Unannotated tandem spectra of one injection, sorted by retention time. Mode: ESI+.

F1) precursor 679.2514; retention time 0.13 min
(365.136,1000)
(337.105,499)
(366.140,201)
(338.109,107)
(367.142,39)

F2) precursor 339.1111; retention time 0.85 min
(337.105,1000)
(105.034,443)
(163.077,302)
(212.982,55)
(215.027,54)
(149.012,53)
(197.013,52)

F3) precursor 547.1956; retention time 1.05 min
(337.104,1000)
(338.109,196)
(233.079,119)
(339.110,31)

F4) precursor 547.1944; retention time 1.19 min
(337.104,1000)
(338.109,189)
(233.078,136)

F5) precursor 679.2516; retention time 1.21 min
(365.135,1000)
(337.105,562)
(366.138,242)
(338.106,112)

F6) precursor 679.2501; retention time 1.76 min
(365.136,1000)
(337.105,524)
(366.138,228)
(338.106,100)

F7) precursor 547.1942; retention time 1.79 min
(337.105,1000)
(338.107,165)
(233.079,136)

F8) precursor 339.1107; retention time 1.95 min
(337.106,1000)
(105.034,262)
(163.076,133)
(131.002,42)

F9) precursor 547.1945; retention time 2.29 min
(337.104,1000)
(338.108,214)
(233.078,138)

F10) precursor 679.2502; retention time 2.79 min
(365.136,1000)
(337.105,536)
(366.139,198)
(338.107,80)

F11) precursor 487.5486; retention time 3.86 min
(385.047,1000)
(311.082,365)
(156.078,248)
(367.040,212)
(386.050,195)
(105.034,176)
(149.060,150)
(215.020,133)
(332.076,127)
(312.077,104)
(349.031,103)
(89.060,100)
(387.049,96)
(133.087,93)
(156.011,85)
(179.003,80)
(285.060,75)
(218.022,62)
(197.010,59)
(267.050,58)
(403.057,57)
(177.111,51)
(369.035,51)
(370.036,51)
(391.085,49)
(313.074,47)
(388.053,47)
(144.076,41)
(134.089,40)
(341.073,40)
(355.037,39)

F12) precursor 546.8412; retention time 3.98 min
(337.104,1000)
(338.110,244)
(233.078,148)
(133.085,44)
(89.061,32)

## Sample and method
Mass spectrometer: maXis
Study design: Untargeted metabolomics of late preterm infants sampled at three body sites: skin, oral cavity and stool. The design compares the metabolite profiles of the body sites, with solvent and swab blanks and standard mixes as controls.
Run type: blank
Method: C18 RP-UPLC maXis Impact positive mode
